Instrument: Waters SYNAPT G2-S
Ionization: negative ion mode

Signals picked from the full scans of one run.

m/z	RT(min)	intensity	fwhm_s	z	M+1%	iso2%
641.141	13.78	3.5e2	41	-	-	-
489.146	13.78	3.5e2	61	-	-	-
381.055	13.78	3.4e2	87	-	-	-
223.053	13.78	3.4e2	99	-	-	-
561.283	13.78	3.3e2	52	-	-	-
527.122	13.78	3.3e2	52	-	-	-
225.068	13.78	3.1e2	121	-	-	-
529.234	13.78	3.0e2	58	-	-	-
327.098	13.78	2.9e2	67	-	-	-
517.170	13.78	2.8e2	29	-	-	-
600.311	13.78	2.8e2	87	-	-	-
249.095	13.78	2.8e2	40	-	-	-
202.866	13.78	2.8e2	23	-	-	-
683.285	13.78	2.6e2	47	-	-	-
369.045	13.78	2.6e2	35	-	-	-
777.265	13.78	2.6e2	23	-	-	-
412.042	13.78	2.6e2	308	-	-	-
717.270	13.78	2.5e2	29	-	-	-
641.237	13.78	2.5e2	32	-	-	-
367.080	13.78	2.4e2	79	-	-	-
686.341	13.78	2.3e2	15	-	-	-
557.130	13.78	2.2e2	18	-	-	-
323.070	13.83	3.8e2	226	-	-	-
397.224	13.83	3.7e2	52	-	-	-
461.126	13.83	3.4e2	40	-	-	-
753.275	13.83	3.0e2	116	-	-	-
467.276	13.83	2.8e2	55	-	-	-
725.321	13.83	2.8e2	64	-	-	-
697.238	13.83	2.7e2	82	-	-	-
706.292	13.83	2.4e2	18	-	-	-
584.276	13.83	2.3e2	35	-	-	-
261.980	13.83	2.3e2	26	-	-	-
726.216	13.88	3.8e2	72	-	-	-
552.299	13.88	3.5e2	64	-	-	-
337.115	13.88	3.1e2	55	-	-	-
287.081	13.88	2.8e2	58	-	-	-
481.123	13.88	2.2e2	29	-	-	-
325.047	13.93	4.2e2	78	-	-	-
383.177	13.93	4.2e2	46	-	-	-
365.021	13.93	3.7e2	55	-	-	-
443.141	13.93	3.6e2	70	-	-	-
731.174	13.93	3.3e2	75	-	-	-
251.038	13.93	3.1e2	67	-	-	-
582.300	13.93	2.9e2	44	-	-	-
146.931	13.93	2.9e2	52	-	-	-
585.151	13.98	3.8e2	55	-	-	-
789.321	13.98	3.6e2	66	-	-	-
735.273	13.98	3.4e2	58	-	-	-
290.973	13.98	3.1e2	122	-	-	-
654.264	13.98	3.0e2	35	-	-	-
171.004	13.98	2.9e2	61	-	-	-
641.146	13.98	2.6e2	72	-	-	-
423.267	14.06	3.8e2	63	-	-	-
697.299	14.06	3.5e2	75	-	-	-
395.102	14.06	3.4e2	46	-	-	-
251.073	14.06	3.1e2	58	-	-	-
749.322	14.06	2.5e2	49	-	-	-
493.282	14.06	2.4e2	17	-	-	-
523.284	14.06	2.0e2	20	-	-	-
503.157	14.11	3.2e2	41	-	-	-
588.261	14.11	3.1e2	38	-	-	-
600.313	14.16	4.0e2	58	-	-	-
501.284	14.16	2.5e2	18	-	-	-
277.081	14.16	2.5e2	55	-	-	-
157.844	14.16	2.4e2	23	-	-	-
161.835	14.16	2.4e2	20	-	-	-
672.329	14.21	3.1e2	40	-	-	-
93.012	14.21	2.6e2	26	-	-	-
360.842	14.21	2.4e2	21	-	-	-
365.102	14.21	2.0e2	18	-	-	-
684.185	14.26	2.7e2	18	-	-	-
172.967	14.26	2.6e2	29	-	-	-
293.106	14.26	2.4e2	29	-	-	-
837.318	14.26	2.3e2	52	-	-	-
286.040	14.26	2.2e2	15	-	-	-
299.078	14.26	2.0e2	24	-	-	-
276.860	14.31	3.1e2	64	-	-	-
297.062	14.31	2.0e2	23	-	-	-
571.290	14.36	3.7e2	32	-	-	-
537.293	14.36	3.3e2	26	-	-	-
348.826	14.36	3.2e2	58	-	-	-
841.264	14.36	3.1e2	133	-	-	-
817.343	14.36	2.9e2	52	-	-	-
171.004	14.36	2.9e2	61	-	-	-
467.116	14.36	2.7e2	24	-	-	-
327.136	14.36	2.7e2	23	-	-	-
735.310	14.36	2.6e2	44	-	-	-
565.314	14.42	3.2e2	58	-	-	-
572.224	14.42	3.1e2	58	-	-	-
631.265	14.42	2.5e2	17	-	-	-
257.957	14.42	2.5e2	35	-	-	-
690.331	14.42	2.4e2	41	-	-	-
349.112	14.42	2.0e2	32	-	-	-
471.161	14.47	4.0e2	119	-	-	-
721.297	14.47	3.0e2	72	-	-	-
263.035	14.47	2.6e2	46	-	-	-
245.894	14.47	2.5e2	23	-	-	-
274.989	14.54	2.4e2	38	-	-	-
873.294	14.54	2.2e2	40	-	-	-
114.947	14.59	3.7e2	232	-	-	-
195.991	14.59	3.4e2	20	-	-	-
425.102	14.59	3.1e2	17	-	-	-
612.090	14.59	3.0e2	26	-	-	-
688.349	14.59	2.7e2	40	-	-	-
921.374	14.59	2.1e2	32	-	-	-
269.078	14.59	2.1e2	72	-	-	-
186.046	14.65	3.1e2	113	-	-	-
712.350	14.65	3.0e2	84	-	-	-
249.873	14.65	2.8e2	29	-	-	-
238.980	14.65	2.5e2	35	-	-	-
797.304	14.65	2.4e2	29	-	-	-
506.153	14.65	2.3e2	32	-	-	-
354.075	14.65	2.3e2	26	-	-	-
716.342	14.70	3.0e2	15	-	-	-
394.032	14.70	2.5e2	76	-	-	-
258.942	14.70	2.4e2	40	-	-	-
164.969	14.70	2.3e2	26	-	-	-
1001.370	14.70	2.3e2	15	-	-	-
409.256	14.70	2.1e2	26	-	-	-
256.947	14.70	2.1e2	52	-	-	-
670.349	14.75	3.4e2	18	-	-	-
740.396	14.75	3.0e2	23	-	-	-
771.366	14.75	2.6e2	37	-	-	-
353.034	14.75	2.5e2	32	-	-	-
333.085	14.75	2.3e2	26	-	-	-
443.141	14.75	2.3e2	44	-	-	-
387.146	14.75	2.2e2	41	-	-	-
717.333	14.75	2.2e2	26	-	-	-
665.381	14.80	3.7e2	20	-	-	-
337.115	14.80	3.0e2	55	-	-	-
408.042	14.80	2.7e2	21	-	-	-
206.868	14.80	2.2e2	18	-	-	-
510.695	14.85	3.1e2	21	-	-	-
170.985	14.85	2.6e2	58	-	-	-
475.003	14.85	2.1e2	32	-	-	-
287.046	14.85	2.0e2	15	-	-	-
431.029	14.90	4.1e2	139	-	-	-
442.733	14.90	2.6e2	41	-	-	-
178.912	14.90	2.3e2	23	-	-	-
796.306	14.95	3.1e2	75	-	-	-
733.318	14.95	2.7e2	35	-	-	-
715.362	15.03	4.0e2	29	-	-	-
175.895	15.03	3.7e2	162	-	-	-
686.351	15.03	3.6e2	50	-	-	-
865.274	15.03	3.2e2	87	-	-	-
400.978	15.03	2.5e2	84	-	-	-
240.959	15.03	2.3e2	32	-	-	-
1029.389	15.03	1.7e2	26	-	-	-
386.973	15.08	3.0e2	159	-	-	-
766.301	15.08	2.8e2	101	-	-	-
665.816	15.08	2.4e2	32	-	-	-
243.108	15.08	2.3e2	41	-	-	-
123.995	15.08	2.2e2	17	-	-	-
228.820	15.13	2.7e2	53	-	-	-
312.990	15.13	2.5e2	92	-	-	-
365.019	15.13	2.4e2	41	-	-	-
792.202	15.13	2.4e2	26	-	-	-
453.230	15.13	2.0e2	26	-	-	-
921.378	15.18	4.0e2	63	-	-	-
441.042	15.18	2.9e2	41	-	-	-
167.046	15.23	3.2e2	44	-	-	-
463.141	15.23	3.0e2	72	-	-	-
716.220	15.23	2.7e2	29	-	-	-
313.088	15.23	2.7e2	32	-	-	-
693.407	15.28	3.0e2	20	-	-	-
113.885	15.28	2.8e2	38	-	-	-
327.135	15.28	2.2e2	23	-	-	-
202.987	15.33	4.2e2	23	-	-	-
822.419	15.38	3.9e2	29	-	-	-
795.370	15.38	3.6e2	34	-	-	-
206.866	15.38	3.2e2	18	-	-	-
797.301	15.38	2.6e2	58	-	-	-
976.499	15.43	3.8e2	14	-	-	-
104.916	15.43	3.1e2	23	-	-	-
700.379	15.43	3.0e2	20	-	-	-
717.310	15.43	2.6e2	41	-	-	-
100.889	15.43	2.5e2	20	-	-	-
164.969	15.43	2.5e2	40	-	-	-
290.034	15.43	2.3e2	26	-	-	-
327.098	15.43	1.9e2	52	-	-	-
313.057	15.51	3.6e2	46	-	-	-
692.407	15.51	3.0e2	23	-	-	-
751.386	15.51	3.0e2	14	-	-	-
801.404	15.51	3.0e2	26	-	-	-
800.398	15.51	2.6e2	29	-	-	-
694.418	15.51	2.5e2	20	-	-	-
239.005	15.51	1.8e2	29	-	-	-
744.385	15.56	4.0e2	41	-	-	-
441.092	15.56	3.5e2	280	-	-	-
809.379	15.56	3.4e2	17	-	-	-
805.115	15.56	3.3e2	52	-	-	-
612.089	15.56	3.3e2	101	-	-	-
487.128	15.56	3.2e2	47	-	-	-
355.156	15.56	2.7e2	133	-	-	-
867.277	15.56	2.7e2	26	-	-	-
873.294	15.56	2.5e2	43	-	-	-
251.039	15.56	2.5e2	55	-	-	-
173.939	15.56	2.3e2	29	-	-	-
809.329	15.56	2.2e2	46	-	-	-
955.308	15.61	4.1e2	174	-	-	-
